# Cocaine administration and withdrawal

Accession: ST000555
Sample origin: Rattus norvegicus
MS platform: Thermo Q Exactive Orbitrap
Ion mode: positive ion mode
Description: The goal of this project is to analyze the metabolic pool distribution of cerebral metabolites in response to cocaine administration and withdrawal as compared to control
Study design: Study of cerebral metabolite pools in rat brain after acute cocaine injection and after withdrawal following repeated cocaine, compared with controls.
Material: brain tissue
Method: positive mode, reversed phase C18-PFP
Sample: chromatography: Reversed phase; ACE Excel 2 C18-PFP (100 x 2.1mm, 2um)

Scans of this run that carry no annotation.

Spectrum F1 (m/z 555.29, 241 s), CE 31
peaks <- data.frame(mz = c(176.99, 199.18, 207.59, 221.17, 229.57, 243.03, 251.58, 264.98, 273.10, 273.73, 295.47, 309.11, 317.68, 493.52, 502.84, 524.74, 537.68, 538.32),
  y = c(78, 52, 61, 149, 132, 74, 199, 68, 60, 155, 131, 55, 83, 55, 200, 185, 68, 999))

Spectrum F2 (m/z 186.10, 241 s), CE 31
peaks <- data.frame(mz = c(88.18, 110.11, 111.17, 123.28, 126.17, 139.12, 140.15, 143.09, 149.17, 151.15, 153.03, 154.05, 157.09, 158.11, 167.09, 168.25, 169.06, 170.12),
  y = c(133, 763, 84, 122, 86, 156, 130, 75, 87, 60, 146, 102, 201, 70, 999, 437, 596, 75))

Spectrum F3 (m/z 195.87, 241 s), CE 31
peaks <- data.frame(mz = c(135.12, 150.10, 163.22, 163.98, 177.10, 178.07),
  y = c(41, 62, 216, 999, 84, 67))

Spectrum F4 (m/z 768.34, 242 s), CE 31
peaks <- data.frame(mz = c(399.29, 521.48, 555.34, 574.79, 578.03, 579.10, 622.47, 631.21, 631.92, 680.94, 683.37, 690.21, 707.15, 708.17, 718.63, 724.52, 750.53, 756.27),
  y = c(92, 667, 150, 356, 521, 169, 135, 999, 432, 74, 78, 80, 403, 95, 57, 273, 79, 277))

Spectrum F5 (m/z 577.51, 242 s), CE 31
peaks <- data.frame(mz = c(207.53, 221.12, 229.69, 243.05, 251.70, 264.95, 273.46, 295.64, 308.97, 317.48, 339.50, 471.48, 516.10, 524.86, 538.04, 546.69, 547.36, 560.26),
  y = c(57, 173, 155, 64, 205, 68, 243, 158, 56, 114, 55, 59, 63, 217, 56, 154, 59, 999))

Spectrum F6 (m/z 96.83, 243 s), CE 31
peaks <- data.frame(mz = c(55.14, 67.18, 69.09, 79.07, 97.06),
  y = c(622, 90, 999, 757, 42))

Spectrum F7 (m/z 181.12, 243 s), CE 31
peaks <- data.frame(mz = c(133.14, 134.14, 135.10, 148.97, 161.98, 163.06),
  y = c(626, 999, 228, 382, 52, 117))

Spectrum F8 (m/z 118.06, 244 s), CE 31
peaks <- data.frame(mz = c(72.10),
  y = c(999))

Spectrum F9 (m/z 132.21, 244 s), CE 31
peaks <- data.frame(mz = c(86.11),
  y = c(999))

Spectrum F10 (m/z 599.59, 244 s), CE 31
peaks <- data.frame(mz = c(177.07, 207.47, 221.14, 229.61, 242.97, 251.67, 265.03, 273.64, 295.45, 309.06, 317.50, 352.99, 493.73, 515.53, 537.72, 546.89, 568.95, 582.33),
  y = c(69, 68, 195, 213, 72, 269, 89, 294, 173, 85, 117, 62, 82, 63, 80, 239, 267, 999))

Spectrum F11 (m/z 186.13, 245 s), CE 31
peaks <- data.frame(mz = c(110.04, 111.14, 123.19, 126.07, 139.09, 140.12, 141.10, 143.08, 149.14, 151.03, 153.07, 154.01, 157.10, 158.11, 167.06, 168.28, 169.06, 170.08),
  y = c(748, 93, 195, 135, 165, 128, 84, 91, 97, 138, 94, 99, 199, 104, 999, 651, 887, 81))

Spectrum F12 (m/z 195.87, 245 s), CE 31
peaks <- data.frame(mz = c(134.17, 150.12, 151.10, 163.29, 163.99, 167.05, 177.11, 178.09),
  y = c(58, 42, 177, 218, 999, 46, 94, 80))
